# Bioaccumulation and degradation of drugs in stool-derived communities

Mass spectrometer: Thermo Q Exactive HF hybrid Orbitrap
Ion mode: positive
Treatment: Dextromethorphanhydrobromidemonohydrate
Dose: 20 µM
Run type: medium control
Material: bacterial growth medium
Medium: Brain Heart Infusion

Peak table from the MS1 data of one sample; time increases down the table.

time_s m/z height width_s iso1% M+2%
156 366.165 7.4e5 2 - -
156 470.334 6.5e5 8 - -
156 88.076 5.1e5 5 - -
156 527.319 4.9e5 3 - -
156 542.246 4.9e5 2 - -
156 148.060 4.2e5 4 - -
157 79.022 4.4e6 3 - -
157 129.102 3.3e6 2 - -
157 351.176 2.7e6 4 14 -
157 454.266 2.6e6 2 24 -
157 304.187 2.2e6 2 16 -
157 197.089 2.1e6 2 - -
157 578.249 2.1e6 2 29 -
157 157.097 1.0e6 2 - -
157 447.244 1.0e6 3 - -
157 368.229 7.5e5 4 - -
157 210.076 7.1e5 2 - -
157 184.072 6.2e5 2 - -
157 240.134 5.9e5 2 - -
157 405.180 5.5e5 2 - -
157 431.250 4.4e5 4 - -
157 311.171 4.2e5 2 - -
157 459.245 4.2e5 4 - -
157 284.160 4.0e5 2 - -
157 245.077 4.5e6 2 - -
157 283.127 3.5e6 4 13 -
157 127.050 2.8e6 2 - -
157 387.271 2.3e6 2 21 -
157 258.145 2.2e6 2 - -
157 385.219 2.1e6 2 - -
157 401.287 2.0e6 5 - -
157 302.171 1.8e6 3 - -
157 391.182 8.9e5 2 - -
157 355.197 8.1e5 2 - -
157 594.324 8.0e5 2 - -
157 366.177 7.9e5 2 - -
157 446.261 6.2e5 3 - -
157 435.245 5.9e5 4 - -
157 471.220 5.8e5 2 - -
157 505.215 5.8e5 2 - -
157 310.140 5.6e5 3 - -
157 513.303 5.2e5 3 - -
157 288.119 4.9e5 2 - -
158 169.097 4.3e6 2 6 -
158 217.082 3.9e6 2 - -
158 312.111 2.6e6 5 12 -
158 407.229 2.0e6 3 27 -
158 336.159 1.5e6 2 - -
158 763.913 1.5e6 3 75 -
158 285.144 1.1e6 3 - -
158 761.436 1.1e6 3 90 -
158 878.424 9.7e5 2 - -
158 152.071 9.4e5 2 - -
158 632.322 8.9e5 2 - -
158 776.425 8.8e5 2 54 -
158 477.219 8.6e5 2 - -
158 65.285 8.5e5 3 - -
158 521.282 8.2e5 2 - -
158 413.239 8.1e5 4 - -
158 520.298 7.7e5 2 - -
158 112.100 7.6e5 2 - -
158 65.286 7.0e5 3 - -
158 256.129 6.6e5 3 - -
158 409.182 6.2e5 2 - -
158 883.491 5.5e5 4 - -
158 314.135 5.5e5 2 - -
158 298.137 5.2e5 4 - -
158 785.440 5.2e5 2 - -
158 821.386 5.1e5 2 - -
158 663.382 5.0e5 2 - -
158 272.135 5.0e5 2 - -
158 435.272 4.9e5 5 - -
158 388.219 4.9e5 8 - -
158 568.273 4.9e5 2 - -
158 262.142 4.5e5 2 - -
158 122.081 4.0e5 2 - -
158 106.050 3.4e5 2 - -
158 856.441 4.4e6 2 45 16
158 303.145 4.0e6 2 - -
158 277.085 3.5e6 2 - -
158 247.140 2.5e6 2 - -
158 506.298 1.5e6 4 22 -
158 436.216 1.3e6 6 - -
158 408.198 8.4e5 4 - -
158 403.218 6.9e5 9 - -
158 321.185 6.5e5 4 - -
158 329.146 6.3e5 2 - -
158 848.929 5.1e5 2 78 -
158 534.259 4.6e5 3 - -
158 173.129 4.6e5 8 - -
158 376.154 4.3e5 4 - -
158 576.268 4.0e5 2 - -
158 600.267 3.8e5 2 - -
158 498.292 3.8e5 2 - -
158 536.293 3.7e5 2 - -
158 351.165 3.5e5 3 - -
158 279.137 4.3e6 2 - -
158 578.285 2.8e6 2 26 -
158 280.090 1.2e6 2 - -
158 341.182 1.1e6 2 - -
158 171.076 9.5e5 2 - -
158 239.150 8.5e5 4 - -
158 393.249 7.9e5 2 - -
158 280.130 6.8e5 2 - -
158 265.122 6.3e5 2 - -
158 171.113 5.1e5 8 - -
158 276.119 5.1e5 2 - -
158 145.097 4.6e5 2 - -
158 228.098 4.6e5 3 - -
158 289.187 4.5e5 2 - -
158 444.209 4.0e5 3 - -
158 331.161 3.9e5 2 - -
158 626.869 3.8e5 2 - -
158 352.151 3.5e5 2 - -
159 237.090 3.5e6 2 - -
159 504.246 1.8e6 3 30 -
159 194.165 9.4e5 2 - -
159 104.582 7.2e5 4 - -
159 277.159 5.6e5 5 - -
159 517.262 5.3e5 3 - -
159 241.082 5.2e5 2 - -
159 400.198 4.9e5 2 - -
159 355.161 4.6e5 3 - -
159 385.074 4.5e5 2 - -
159 466.207 3.7e5 2 - -
159 320.124 3.6e5 2 - -
159 251.223 3.4e5 2 - -
159 239.103 3.9e6 4 15 -
159 130.086 3.2e6 3 - -
159 112.076 2.3e6 2 - -
159 347.156 2.0e6 2 - -
159 337.679 2.0e6 2 38 -
159 118.065 1.7e6 26 - -
159 433.193 1.0e6 2 - -
159 198.074 8.7e5 3 - -
159 447.228 8.3e5 3 - -
159 74.927 8.2e5 3 - -
159 216.098 8.1e5 3 - -
159 65.039 5.9e5 3 - -
159 519.314 5.8e5 2 - -
159 227.101 5.8e5 3 - -
159 147.076 5.7e5 4 - -
159 126.091 5.3e5 2 - -
159 340.198 5.3e5 5 - -
159 129.055 4.9e5 3 - -
159 114.103 4.7e5 4 - -
159 318.130 4.4e5 2 - -
159 74.928 4.4e5 2 - -
159 288.167 4.3e5 2 - -
159 65.040 4.3e5 3 - -
159 107.061 3.9e5 2 - -
159 168.585 3.5e5 2 - -
160 440.250 4.5e6 2 21 -
160 72.081 4.4e6 3 - -
160 158.081 2.1e6 2 - -
160 133.074 1.9e6 2 - -
160 528.266 1.7e6 2 27 -
160 259.129 1.1e6 4 - -
160 350.138 1.1e6 2 - -
160 254.186 8.7e5 3 - -
160 300.167 8.4e5 2 - -
160 114.066 6.7e5 3 - -
160 852.496 6.5e5 3 - -
160 805.420 6.1e5 2 - -
160 812.452 5.3e5 2 - -
160 547.251 5.1e5 2 - -
160 315.155 4.9e5 6 - -
160 513.340 4.5e5 2 - -
160 265.058 4.3e5 2 - -
160 402.290 4.2e5 4 - -
160 177.089 4.2e5 2 - -
160 114.055 3.6e5 4 - -
160 272.171 3.4e5 3 - -
160 331.198 4.2e6 3 12 -
160 264.101 1.9e6 2 - -
160 400.219 1.1e6 9 - -
160 374.138 9.9e5 3 - -
160 342.214 8.6e5 2 - -
160 164.092 8.5e5 4 - -
160 445.229 7.3e5 4 - -
160 773.429 6.7e5 2 - -
160 255.145 4.7e5 4 - -
160 421.229 4.4e5 4 - -
160 110.060 4.1e5 4 - -
160 350.174 4.0e5 3 - -
160 603.336 3.8e5 2 - -
160 69.812 3.4e5 2 - -
160 198.087 4.4e6 2 - -
160 91.052 1.5e6 2 - -
160 201.123 9.4e5 4 - -
160 531.277 9.1e5 2 - -
160 215.102 8.6e5 5 - -
160 131.082 8.6e5 2 - -
160 590.302 7.9e5 2 - -
160 254.111 7.0e5 2 - -
160 412.183 7.0e5 2 - -
160 182.985 6.5e5 6 - -
160 275.124 6.4e5 3 - -
160 500.272 6.2e5 4 - -
160 433.229 5.8e5 5 - -
160 111.044 4.3e5 3 - -
160 300.155 3.6e5 6 - -
160 86.046 3.5e5 2 - -
160 248.125 3.5e5 4 - -
160 61.782 3.4e5 5 - -
161 79.022 4.3e6 3 - -
161 359.265 4.2e6 3 21 -
161 373.281 4.1e6 3 16 -
161 527.246 3.3e6 2 - -
161 281.113 2.6e6 3 20 -
161 279.101 2.5e6 2 11 -
161 619.327 2.2e6 4 33 -
161 562.254 2.0e6 2 27 -
161 465.282 1.9e6 2 20 -
161 262.128 1.8e6 4 - -
161 366.164 1.7e6 3 - -
161 401.203 1.7e6 3 - -
161 458.261 1.6e6 3 - -
161 230.114 1.5e6 2 - -
161 488.271 1.0e6 3 - -
161 195.113 9.1e5 2 - -
161 314.171 8.6e5 5 - -
161 266.186 7.7e5 2 - -
161 464.214 6.6e5 2 - -
161 266.160 6.3e5 2 - -
161 498.340 5.3e5 3 - -
161 86.044 5.0e5 2 - -
161 559.308 4.8e5 2 - -
161 423.198 2.2e6 3 20 -
161 233.150 1.9e6 2 - -
161 157.061 1.9e6 3 - -
161 268.127 1.8e6 2 - -
161 277.140 1.8e6 5 24 -
161 546.277 1.7e6 2 - -
161 388.135 1.3e6 2 - -
161 310.167 1.3e6 4 - -
161 325.149 1.2e6 2 - -
161 382.245 1.1e6 2 - -
161 133.061 9.7e5 3 - -
161 340.150 8.6e5 3 - -
161 589.319 7.5e5 2 - -
161 407.265 7.2e5 6 - -
161 242.113 6.5e5 3 - -
161 388.207 6.5e5 4 - -
161 308.127 5.9e5 2 - -
161 485.272 5.8e5 6 - -
161 245.097 5.4e5 4 - -
161 511.287 4.3e5 4 - -
161 543.314 3.9e5 5 - -
161 591.336 3.8e5 3 - -
161 157.097 3.6e5 2 - -
161 465.219 3.4e5 2 - -
162 437.203 4.2e6 3 26 -
162 497.272 4.1e6 3 23 -
162 280.202 2.1e6 2 - -
162 271.129 1.7e6 2 - -
162 527.282 9.9e5 4 - -
162 499.287 7.7e5 2 - -
162 425.251 7.6e5 4 - -
162 491.283 7.2e5 3 - -
162 472.240 6.6e5 6 - -
162 61.536 6.1e5 2 - -
162 524.246 4.9e5 3 - -
162 857.424 4.8e5 2 - -
162 459.245 4.6e5 2 - -
162 61.537 4.1e5 2 - -
162 444.318 3.8e5 5 - -
162 660.356 3.5e5 3 - -
162 290.171 3.9e6 2 - -
162 528.230 2.8e6 2 25 -
162 118.061 1.7e6 2 - -
162 374.203 1.2e6 2 - -
162 276.138 9.7e5 2 - -
162 363.151 8.2e5 2 - -
162 415.219 8.1e5 4 - -
162 565.262 8.0e5 3 - -
162 67.289 8.0e5 2 - -
162 508.239 6.8e5 3 - -
162 492.266 5.8e5 4 - -
162 460.241 5.8e5 5 - -
162 67.291 5.8e5 2 - -
162 462.257 5.7e5 2 - -
162 484.324 5.6e5 7 - -
162 130.063 4.2e5 2 - -
162 79.022 4.7e6 4 - -
162 755.394 3.9e6 2 38 -
162 83.061 2.3e6 2 - -
162 214.119 2.2e6 2 - -
162 84.045 1.7e6 2 - -
162 362.192 1.7e6 9 - -
162 121.063 1.2e6 2 - -
162 328.198 8.9e5 2 - -
162 391.219 8.6e5 4 - -
162 530.295 7.8e5 2 - -
162 418.230 7.5e5 3 - -
162 212.103 7.4e5 4 - -
162 385.208 7.2e5 3 - -
162 671.351 7.1e5 2 48 -
162 892.445 6.4e5 2 125 -
162 148.061 5.9e5 2 - -
162 432.245 5.7e5 5 - -
162 458.309 5.2e5 8 - -
162 273.145 5.2e5 3 - -
162 210.043 5.1e5 3 - -
162 775.398 4.9e5 2 - -
162 451.265 4.8e5 8 - -
162 360.188 4.7e5 4 - -
162 337.150 4.0e5 3 - -
162 372.188 4.0e5 2 - -
162 503.282 3.8e5 2 - -
162 369.176 3.5e5 3 - -
163 315.166 3.8e6 2 - -
163 456.318 2.4e6 4 20 -
163 278.117 1.9e6 2 - -
163 311.124 1.5e6 2 - -
163 333.177 1.4e6 6 - -
163 373.256 1.1e6 2 - -
163 635.284 1.1e6 4 - -
163 646.341 1.1e6 2 - -
163 879.458 1.0e6 2 - -
163 529.298 9.1e5 4 - -
163 665.314 8.8e5 2 - -
163 419.214 8.5e5 3 - -
163 244.166 8.4e5 2 - -
163 377.203 7.1e5 5 - -
163 206.102 6.4e5 3 - -
163 419.243 6.3e5 3 - -
163 199.108 6.2e5 2 - -
163 577.334 5.7e5 2 66 -
163 404.214 5.5e5 6 - -
163 367.198 4.8e5 2 - -
163 251.114 4.6e5 2 - -
163 478.250 4.2e5 6 - -
163 384.176 4.1e5 2 - -
163 495.257 4.0e5 2 - -
163 344.201 4.0e5 3 - -
163 98.060 3.8e5 3 - -
163 443.225 3.7e5 2 - -
163 399.224 3.6e5 3 - -
163 557.293 3.4e5 6 - -
163 276.155 4.2e6 2 - -
163 466.227 3.8e6 3 20 -
163 304.150 3.7e6 4 15 -
163 348.177 3.7e6 4 16 -
163 184.072 3.2e6 2 - -
163 337.161 1.6e6 2 - -
163 381.187 1.5e6 4 - -
163 359.193 1.3e6 3 - -
163 422.213 1.3e6 4 - -
163 513.340 1.1e6 2 - -
163 288.155 1.1e6 3 - -
163 368.230 1.1e6 2 - -
163 545.236 1.0e6 2 - -
163 361.208 9.7e5 10 - -
163 506.235 9.5e5 2 - -
163 474.256 6.9e5 8 - -
163 296.124 6.8e5 2 - -
163 515.283 6.8e5 6 - -
163 413.203 6.4e5 4 - -
163 393.179 5.6e5 3 - -
163 461.225 5.0e5 4 - -
163 143.082 4.9e5 2 - -
163 606.298 4.5e5 2 - -
163 259.141 4.4e5 2 - -
163 482.201 3.8e5 2 - -
163 111.060 3.5e5 2 - -
163 571.309 2.2e6 2 39 -
163 134.081 1.8e6 2 - -
163 488.288 1.6e6 3 30 -
163 95.061 1.5e6 3 - -
163 662.325 1.4e6 4 42 -
163 297.108 8.5e5 2 - -
163 609.228 8.0e5 2 - -
163 835.418 7.2e5 2 - -
163 152.057 7.1e5 2 - -
163 421.256 6.8e5 2 - -
163 272.124 6.3e5 2 - -
163 290.135 5.7e5 2 - -
163 438.234 5.7e5 2 - -
163 274.151 5.6e5 6 - -
163 260.124 5.4e5 5 - -
163 210.124 3.8e5 3 - -
164 430.230 4.3e6 2 22 -
164 390.187 3.9e6 2 13 -
164 244.647 2.3e6 2 33 -
164 528.266 2.0e6 3 38 -
164 450.256 1.5e6 3 - -
164 162.076 1.4e6 3 - -
164 284.197 9.9e5 2 - -
164 868.404 8.2e5 2 54 -
164 193.132 6.8e5 4 - -
164 409.219 5.7e5 2 - -
164 239.114 5.5e5 4 - -
164 472.204 5.0e5 2 - -
164 357.177 4.0e6 2 19 -
164 91.552 2.4e6 2 - -
164 110.072 2.1e6 3 - -
164 91.554 1.6e6 2 - -
164 251.150 1.4e6 2 - -
164 416.287 1.4e6 5 17 -
